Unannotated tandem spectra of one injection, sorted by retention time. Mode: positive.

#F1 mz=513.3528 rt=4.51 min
104.9094[82]
110.9152[106]
156.9844[95]
159.0678[92]
177.7808[88]
240.1430[81]
241.1069[82]
242.0831[95]
242.1459[125]
244.1657[999]
245.1703[303]
270.1794[413]
270.2419[91]
271.1832[300]
272.1966[734]
273.2000[164]
274.2745[79]
320.0457[88]

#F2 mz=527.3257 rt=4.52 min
136.0708[500]
184.0696[406]
187.0527[433]
205.1193[466]
211.1277[580]
212.1285[633]
241.0966[420]
243.0468[460]
266.1502[380]
270.1783[820]
272.2012[706]
284.1972[973]
286.1726[833]
296.2559[446]
298.2085[553]
331.0913[493]
357.1848[560]
381.2558[999]

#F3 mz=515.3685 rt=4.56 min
103.8585[66]
135.0771[67]
162.0503[65]
214.0596[65]
230.1489[89]
241.8481[65]
242.1508[67]
243.1484[105]
244.1659[999]
245.1678[155]
270.1828[649]
271.1852[88]
272.1970[567]
273.1990[81]
274.2698[86]
286.1767[136]
328.9086[66]
383.1532[73]

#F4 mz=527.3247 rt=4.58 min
211.1213[596]
220.8574[324]
242.1455[486]
244.0094[345]
244.1696[999]
258.1474[403]
258.1833[398]
267.0619[324]
270.1820[481]
271.0957[371]
271.1815[664]
272.1925[330]
284.1974[575]
286.1752[544]
358.2060[371]
381.2585[874]
382.2590[445]
527.3170[931]

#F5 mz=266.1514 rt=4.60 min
110.8671[337]
132.0419[349]
156.9819[314]
159.0638[587]
160.0707[314]
172.9253[320]
183.0632[494]
184.0696[575]
185.0750[633]
196.0707[325]
198.0864[366]
204.0693[331]
209.0619[964]
210.0872[999]
211.0952[627]
212.9317[296]
225.0611[366]
225.1148[593]

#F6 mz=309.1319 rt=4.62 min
64.8834[179]
135.0378[182]
144.0430[158]
151.1050[164]
159.0579[226]
160.0673[167]
161.0918[340]
184.0727[300]
185.0780[235]
191.9839[176]
198.0827[247]
201.0705[173]
203.0214[999]
211.8501[173]
220.9858[195]
235.0096[170]
262.0138[241]
293.0929[164]

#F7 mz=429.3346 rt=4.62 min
115.0805[999]
116.0620[243]
117.0840[190]
119.0780[441]
133.0590[190]
133.0873[201]
137.0917[201]
139.0345[194]
141.0616[228]
142.0939[247]
175.1432[209]
194.1069[213]
219.1340[194]
223.0598[254]
244.1659[350]
284.1663[201]
335.9860[205]
336.8545[220]

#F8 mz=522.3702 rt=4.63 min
133.0865[331]
135.1117[423]
152.0481[362]
153.1214[999]
154.1263[331]
171.1309[515]
218.0985[355]
250.1799[386]
251.1753[319]
256.1534[319]
260.1644[748]
275.2786[349]
278.1447[380]
289.0976[325]
296.2534[355]
377.9137[362]
407.0005[355]
418.0442[362]

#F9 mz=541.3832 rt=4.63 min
58.9372[121]
235.0431[108]
242.1483[106]
244.1633[346]
257.0490[110]
266.1443[204]
266.8896[117]
270.1817[829]
270.2142[161]
272.1944[999]
273.1963[117]
274.2643[182]
286.1732[278]
296.2507[519]
297.2601[187]
298.2130[509]
300.1930[108]
402.9487[117]

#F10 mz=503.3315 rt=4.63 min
153.1187[228]
167.0037[93]
171.1326[209]
175.0800[92]
242.1539[82]
244.1647[999]
245.1689[129]
245.2417[80]
246.1742[92]
258.1452[139]
258.1817[312]
259.1810[79]
260.1592[421]
284.1160[96]
296.2487[77]
315.1387[79]
420.1458[92]
501.3047[77]

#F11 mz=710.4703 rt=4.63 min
107.9576[83]
109.0665[100]
236.9810[101]
266.1458[81]
296.1870[73]
298.2191[89]
299.2148[78]
309.7650[95]
437.1910[999]
438.1910[484]
442.6989[74]
471.1600[84]
527.1499[76]
586.2871[81]
593.0121[79]
594.7867[81]
693.3033[79]
694.1470[79]

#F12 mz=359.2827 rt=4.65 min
117.0624[200]
135.1098[412]
154.1257[136]
159.0669[208]
162.0531[215]
172.0655[168]
209.0532[150]
212.2325[140]
215.1321[147]
232.0693[147]
256.2553[175]
260.1587[999]
261.1689[247]
276.9911[158]
300.1170[147]
300.2891[333]
341.3571[140]
357.3577[161]

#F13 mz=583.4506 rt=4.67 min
135.0980[117]
188.0593[92]
200.9268[94]
270.1844[98]
296.2560[110]
298.2074[101]
310.1717[148]
310.2695[193]
312.2669[98]
313.3613[137]
313.7735[112]
324.2823[99]
339.1042[98]
340.2784[999]
341.2778[255]
356.4260[99]
432.1385[98]
501.2961[114]

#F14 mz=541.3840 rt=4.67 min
104.8464[123]
140.0428[140]
159.0831[138]
244.1637[306]
256.1631[209]
266.1470[306]
270.1806[999]
271.1824[263]
272.1988[915]
273.1974[245]
284.1927[125]
285.2844[127]
286.1840[127]
296.2523[594]
297.2539[140]
298.2097[271]
299.2151[142]
437.1902[239]

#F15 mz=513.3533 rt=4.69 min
95.0661[63]
233.1408[70]
242.1477[313]
243.1482[112]
244.1655[818]
245.1696[223]
256.1664[62]
267.1922[64]
270.1819[836]
271.1839[172]
272.1982[999]
273.1976[181]
274.2740[98]
333.2893[62]
336.1759[57]
390.2309[66]
427.6752[59]
489.1474[57]

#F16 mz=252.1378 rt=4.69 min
91.0434[421]
110.0433[484]
119.0189[523]
121.0210[937]
130.0607[359]
137.1454[429]
149.0517[999]
159.0641[960]
161.0667[445]
161.0894[398]
183.0599[648]
188.0730[468]
196.0677[687]
208.0737[375]
223.0451[367]
236.1045[523]
237.0976[382]
238.1189[515]

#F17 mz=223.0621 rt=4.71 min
74.0923[254]
117.0196[221]
118.9408[228]
129.0618[225]
152.0418[393]
153.0031[240]
153.1913[225]
176.0082[198]
178.9530[296]
178.9797[217]
179.0560[999]
180.0613[210]
190.9930[505]
192.9890[198]
204.0185[217]
207.8988[210]
210.0078[202]
211.9895[202]

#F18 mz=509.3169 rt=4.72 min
110.9679[137]
132.0947[142]
144.8946[129]
193.0221[150]
219.0107[169]
242.1474[442]
244.1626[999]
264.1247[145]
265.1053[142]
266.1460[423]
268.1655[134]
270.1808[771]
309.0586[150]
327.8095[126]
408.8939[145]
411.7149[139]
434.9435[131]
451.9486[147]

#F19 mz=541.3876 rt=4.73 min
198.0802[142]
244.1652[296]
266.1515[196]
267.1546[135]
270.1812[961]
271.1832[350]
272.1126[149]
272.1965[999]
273.2007[250]
274.2668[243]
279.0917[133]
296.2506[537]
298.2119[339]
365.7759[147]
386.8899[138]
437.1908[252]
528.1790[149]
539.1452[145]

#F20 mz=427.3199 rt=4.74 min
115.0827[290]
116.0659[138]
124.0040[155]
125.0889[166]
126.0396[152]
147.0702[152]
149.0044[169]
157.0920[144]
224.2415[152]
231.2039[172]
244.1654[999]
273.0752[164]
277.2269[175]
365.1256[146]
391.2933[166]
392.2857[144]
407.0575[155]
411.2751[201]

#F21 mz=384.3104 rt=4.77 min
124.0814[487]
135.1081[784]
153.0139[330]
153.1345[405]
172.9464[330]
196.1303[429]
220.9256[454]
233.1863[429]
239.0253[355]
251.0020[405]
283.2549[438]
284.1966[322]
286.1756[421]
286.2093[413]
325.0054[371]
342.1114[363]
367.1085[438]
384.3076[999]

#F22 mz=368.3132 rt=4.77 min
102.0055[133]
103.0491[110]
109.1019[124]
120.0390[126]
121.1534[126]
133.0935[122]
172.0709[115]
174.0477[999]
180.0698[142]
197.0675[616]
198.0648[310]
209.0661[627]
210.0810[122]
231.0773[117]
272.1933[301]
351.1494[113]
352.1041[193]
353.1133[122]

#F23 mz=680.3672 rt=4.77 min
230.0886[157]
270.1815[469]
275.1072[200]
293.1308[157]
301.1660[170]
326.9128[151]
384.3114[145]
385.3078[136]
396.3584[136]
437.1865[999]
438.1927[336]
439.1898[330]
440.1994[166]
451.2294[188]
458.0806[154]
487.1955[151]
548.1580[160]
583.2900[139]

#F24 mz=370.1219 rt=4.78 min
156.0437[72]
162.0477[218]
163.0499[113]
169.0749[69]
174.0494[999]
174.9064[89]
175.0534[137]
196.7996[62]
197.0658[806]
197.0928[71]
198.0681[293]
209.0654[950]
210.0680[93]
268.2585[98]
270.1794[98]
272.1983[214]
293.0522[68]
352.1060[282]

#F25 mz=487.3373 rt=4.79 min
45.9486[17]
83.8844[17]
119.0818[19]
168.0726[21]
183.2044[19]
238.1034[19]
242.1489[131]
243.1514[90]
244.0904[19]
244.1659[999]
245.1694[213]
246.1712[47]
258.8834[20]
260.1654[31]
317.0596[19]
326.0213[19]
374.0753[19]
378.1344[21]

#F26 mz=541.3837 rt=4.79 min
163.8027[101]
196.9112[102]
243.1619[89]
244.1629[324]
249.2148[95]
266.1473[220]
270.1795[586]
271.1854[330]
272.1963[999]
273.2027[183]
274.2675[112]
281.0992[113]
294.1757[116]
296.2498[387]
297.2562[209]
298.2069[278]
299.2133[151]
437.1450[93]

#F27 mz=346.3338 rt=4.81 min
102.0829[209]
150.1064[219]
154.9991[178]
188.0648[188]
194.0738[181]
200.0705[212]
201.0621[209]
210.0356[185]
212.0704[226]
245.1664[376]
258.2659[185]
284.2907[753]
299.0766[999]
300.0827[243]
317.0850[335]
327.0766[308]
328.1118[205]
346.3306[725]

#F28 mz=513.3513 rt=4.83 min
93.9596[45]
159.0880[46]
242.1494[370]
243.1504[130]
244.1658[999]
245.1667[361]
254.9036[47]
256.1598[59]
258.1450[207]
258.1795[78]
266.1443[55]
270.1807[928]
271.1847[143]
272.1965[721]
273.2017[152]
274.2767[80]
288.1876[71]
369.2271[61]

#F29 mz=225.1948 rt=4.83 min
121.0767[131]
143.0657[134]
143.1085[155]
152.0457[134]
153.0434[131]
163.1489[200]
167.9951[197]
168.9145[137]
170.9244[152]
171.0545[283]
179.0555[999]
181.0723[152]
190.9983[173]
197.0689[149]
200.1012[134]
207.0588[197]
208.0736[149]
210.0038[140]

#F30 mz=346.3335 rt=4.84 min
169.0282[156]
187.1980[165]
200.0702[266]
214.0772[185]
221.0615[153]
245.1735[315]
254.1576[156]
256.2605[300]
270.1859[159]
271.0812[170]
273.0977[153]
284.2929[999]
299.0733[294]
300.0809[170]
317.0879[234]
331.0482[176]
342.9140[162]
346.3311[404]

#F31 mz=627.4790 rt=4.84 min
100.0635[186]
117.0861[166]
212.0848[199]
253.7898[166]
258.7328[196]
292.1638[166]
340.2784[999]
341.2814[222]
383.3091[189]
384.2211[166]
384.3059[450]
385.3043[261]
387.2964[199]
433.1026[193]
498.1026[251]
501.0064[189]
518.1895[212]
584.9536[212]

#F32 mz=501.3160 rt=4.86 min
97.0573[42]
118.0572[44]
153.1225[131]
171.1334[81]
186.0812[47]
215.9271[43]
242.1500[165]
243.8421[43]
244.1650[999]
245.1661[177]
246.1675[42]
258.0009[44]
258.1441[544]
258.1817[154]
259.1444[44]
260.1596[425]
272.1981[44]
329.1523[64]

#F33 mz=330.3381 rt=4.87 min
97.0553[229]
109.0937[246]
183.0619[229]
184.0721[251]
188.0623[238]
198.0887[234]
237.0591[363]
245.0895[255]
246.1185[225]
252.0626[234]
253.1662[225]
254.1327[238]
264.1442[225]
266.0879[268]
273.2100[290]
284.1031[251]
297.1608[251]
330.3363[999]

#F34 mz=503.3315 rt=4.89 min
97.0573[54]
135.1112[129]
153.1217[215]
171.1319[148]
194.1932[58]
242.1485[88]
244.1655[999]
245.1684[257]
258.1451[125]
258.1817[349]
259.1870[83]
259.2359[59]
260.0117[54]
260.1590[531]
261.1657[136]
282.1380[79]
388.9158[58]
461.7164[55]

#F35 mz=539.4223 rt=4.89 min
49.0393[97]
94.9790[100]
175.9977[106]
244.1644[536]
258.2023[95]
266.1485[502]
267.1479[142]
269.1669[123]
270.1807[999]
271.1824[302]
272.1988[464]
273.2001[142]
294.1746[100]
296.1678[110]
296.2514[980]
297.2567[207]
298.2128[512]
377.9647[114]

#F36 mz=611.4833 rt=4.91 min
220.1012[55]
236.9688[62]
238.0175[62]
285.8324[55]
296.2504[119]
340.2797[999]
341.2805[263]
342.2861[88]
366.2665[67]
368.3090[428]
369.3101[95]
371.3137[63]
431.2126[61]
437.1914[57]
438.2123[72]
468.0086[56]
505.9484[64]
521.1376[70]

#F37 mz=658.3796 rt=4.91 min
133.0843[75]
136.8845[79]
193.0966[84]
211.0806[86]
212.0878[89]
239.0099[75]
242.1492[460]
243.1517[153]
244.1667[999]
245.1673[364]
296.2385[89]
309.2331[91]
325.2745[177]
412.3364[130]
414.3184[74]
437.1924[118]
555.0314[74]
556.1194[74]

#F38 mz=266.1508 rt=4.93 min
53.0794[165]
113.9513[160]
150.0553[163]
156.0737[168]
159.0623[804]
160.0678[245]
164.9635[177]
172.0515[163]
172.0689[310]
173.0773[287]
175.9685[180]
183.0604[449]
184.0713[370]
185.0789[177]
186.0843[198]
199.0966[316]
210.0873[999]
249.0718[198]

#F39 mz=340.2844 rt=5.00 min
126.0348[97]
154.1257[92]
159.0610[180]
160.0695[150]
166.9497[99]
170.9894[99]
189.0782[106]
222.0654[97]
225.0789[103]
231.0521[103]
231.0733[129]
234.2080[94]
234.9150[111]
240.2245[269]
244.1645[999]
245.2011[106]
265.0886[90]
325.1953[97]

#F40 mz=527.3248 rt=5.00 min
211.1226[599]
244.1666[436]
245.1741[119]
256.1651[150]
258.1812[246]
259.1859[135]
260.1593[393]
270.1804[999]
271.1851[225]
272.1962[556]
284.1978[276]
286.1729[308]
288.1901[126]
357.1862[519]
358.1918[210]
381.2580[344]
382.2627[193]
527.3171[993]

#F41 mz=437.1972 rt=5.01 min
171.0258[881]
182.0481[813]
184.0481[881]
195.0227[914]
197.0451[949]
253.7358[999]
271.1874[881]
277.1567[881]
326.0785[881]
338.1446[779]
342.2325[898]
345.1982[949]
348.1097[881]
363.1544[864]
377.1095[864]
389.0759[965]
402.3258[796]
434.3889[949]

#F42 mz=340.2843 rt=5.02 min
77.9538[282]
98.0516[364]
133.0614[323]
154.1160[282]
159.0619[323]
185.0754[294]
185.1133[358]
188.0593[288]
223.0837[311]
225.1000[270]
236.8770[288]
240.2286[999]
252.1286[282]
298.2658[329]
320.9044[305]
323.2968[317]
328.0793[305]
331.2039[276]

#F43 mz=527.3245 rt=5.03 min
139.0791[41]
153.1246[37]
169.0404[52]
187.0553[56]
211.1238[157]
212.8969[39]
258.1801[88]
260.1602[814]
261.1671[105]
262.1693[53]
270.1808[999]
271.1835[265]
272.1965[627]
273.1975[67]
347.1010[46]
357.1850[267]
381.2573[211]
382.2570[65]

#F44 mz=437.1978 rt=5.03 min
107.9618[145]
109.0936[155]
124.0459[161]
162.0428[134]
187.1464[166]
210.2086[153]
242.1515[134]
256.0039[169]
264.2796[147]
303.1203[150]
313.2626[142]
337.4172[134]
355.2325[131]
372.0002[171]
372.3457[134]
434.3789[171]
435.3887[134]
437.1922[999]

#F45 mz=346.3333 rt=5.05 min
98.9697[64]
102.0845[113]
133.0910[70]
154.0392[68]
174.0547[61]
185.0779[60]
196.0325[60]
222.0801[78]
229.0061[65]
240.2616[60]
258.2730[108]
284.2894[999]
285.2960[156]
285.3303[67]
286.2930[61]
325.0337[97]
326.3047[61]
328.3132[78]

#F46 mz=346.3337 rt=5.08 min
102.0807[134]
141.0616[50]
146.1120[96]
157.1838[63]
194.0845[51]
200.0644[54]
200.1432[51]
202.9735[56]
227.0921[57]
284.2904[999]
285.2936[194]
291.1781[52]
299.0699[50]
300.0962[60]
304.7532[56]
328.0681[56]
328.3188[69]
344.2108[53]

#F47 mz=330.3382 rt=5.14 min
69.0398[158]
105.8634[191]
106.0766[267]
121.0789[160]
162.0453[191]
162.9813[197]
170.0634[205]
172.0620[279]
179.0434[163]
199.0978[158]
227.0925[152]
236.0876[183]
262.2491[160]
270.2844[172]
281.8904[160]
312.3226[386]
313.3225[248]
330.3335[999]

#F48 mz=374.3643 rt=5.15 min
52.0149[149]
102.0849[291]
112.9869[218]
135.1072[163]
145.0382[157]
154.9594[181]
170.0334[157]
173.0432[149]
179.0593[198]
217.1242[172]
272.1935[233]
273.2003[151]
274.2016[175]
312.3224[999]
313.3174[262]
354.3406[154]
372.0540[175]
374.3600[253]

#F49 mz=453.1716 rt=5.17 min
77.9589[202]
153.0506[235]
247.1176[169]
263.0838[215]
265.9638[165]
270.1748[357]
271.0594[175]
271.1806[172]
272.1938[999]
272.2301[172]
273.2040[208]
311.2568[208]
313.2686[298]
314.2666[179]
319.2310[182]
361.1966[175]
370.1141[165]
393.2229[165]

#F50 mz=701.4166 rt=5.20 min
145.1122[250]
240.1120[255]
276.1074[250]
280.9586[245]
286.1762[999]
287.1743[318]
288.1907[729]
310.1254[250]
317.1228[260]
326.3261[240]
399.2123[436]
422.3544[279]
447.2057[279]
490.1148[289]
503.2347[392]
552.1983[235]
576.1370[367]
699.3933[641]

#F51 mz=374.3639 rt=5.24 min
127.0601[259]
132.0215[255]
135.0772[280]
142.9944[234]
153.1194[255]
160.1187[226]
168.0623[242]
188.0757[217]
205.0427[217]
210.0763[268]
274.2203[255]
301.1005[238]
312.3246[995]
313.3241[347]
317.1377[230]
354.3295[217]
356.3698[222]
374.3587[999]

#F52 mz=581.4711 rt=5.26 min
163.0370[72]
270.1818[158]
272.1954[156]
284.2011[126]
285.1967[114]
286.1738[98]
288.2838[90]
292.1673[252]
293.1661[172]
294.1765[104]
294.2043[83]
296.1918[102]
298.2171[90]
299.2121[109]
309.1263[128]
310.2673[999]
311.2705[217]
324.2840[101]

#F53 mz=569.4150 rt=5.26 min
133.0819[107]
258.1761[123]
270.1802[400]
271.1818[130]
272.1964[559]
286.1721[212]
287.1859[122]
288.1912[108]
294.1718[127]
296.2485[97]
298.2122[999]
299.2165[382]
300.2299[154]
302.3021[184]
310.2655[290]
311.2711[230]
312.2332[142]
437.1949[130]

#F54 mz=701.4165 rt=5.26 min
158.9850[147]
284.2010[349]
286.1742[513]
288.1937[631]
288.2859[999]
363.2870[166]
376.2484[172]
399.2148[237]
400.2118[218]
409.2873[303]
437.1864[551]
503.2350[248]
504.2491[169]
539.2504[150]
583.4000[172]
652.2102[177]
699.3914[429]
701.4072[546]

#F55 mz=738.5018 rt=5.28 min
136.8378[45]
147.0577[46]
151.0926[50]
214.8665[45]
324.2783[121]
326.1788[47]
326.3154[48]
327.3260[53]
349.0604[45]
392.3435[52]
399.1352[47]
403.6754[50]
437.1890[999]
438.1897[145]
493.1897[46]
509.6149[48]
511.1521[50]
549.2896[46]

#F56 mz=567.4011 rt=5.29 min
257.0423[127]
258.1824[139]
260.1573[135]
267.9434[131]
270.1802[631]
271.1836[168]
272.1973[282]
286.1746[213]
294.1773[442]
295.1846[190]
298.2111[999]
299.2165[326]
310.2667[539]
312.2342[156]
314.1995[119]
337.1024[129]
437.2032[127]
465.1500[127]

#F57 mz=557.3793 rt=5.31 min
258.1821[88]
270.1786[289]
271.1840[77]
272.1964[367]
273.2047[113]
284.1990[99]
286.1790[273]
287.1766[98]
288.1913[289]
292.1588[90]
296.1581[81]
296.1956[82]
298.2123[999]
299.2157[200]
300.1870[103]
357.1867[109]
409.2846[92]
555.3466[117]

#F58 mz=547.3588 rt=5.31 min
246.1088[57]
258.1826[112]
260.1602[191]
261.1592[84]
272.1935[153]
273.2006[234]
274.1732[53]
280.1660[82]
282.1409[70]
286.1758[740]
286.2116[67]
287.1801[175]
288.1915[999]
289.1942[208]
292.1636[194]
379.1660[207]
380.1702[122]
545.3693[71]

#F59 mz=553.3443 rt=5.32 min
153.1207[169]
211.1308[164]
258.1827[355]
260.1668[156]
270.1809[263]
272.1960[435]
280.1635[223]
282.1414[288]
284.1953[357]
286.1775[549]
292.1644[238]
293.1667[199]
294.1800[483]
295.1856[299]
296.1999[215]
298.2130[999]
357.1897[206]
409.2936[233]

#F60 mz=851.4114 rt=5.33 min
67.0277[66]
184.0692[129]
226.9556[79]
272.1925[108]
274.9683[60]
280.1662[69]
286.1728[62]
292.1636[108]
314.1363[60]
334.7980[60]
368.0464[62]
369.3415[61]
436.3005[64]
437.1897[999]
438.1914[524]
438.2517[66]
440.2031[94]
455.1721[70]

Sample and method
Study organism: Bacteria
MS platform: maXis
Method: maXis LC-MS/MS
Health: cystic fibrosis
Material: bacterial culture
Medium: ISP2
Study: CF sputum bacterial isolates
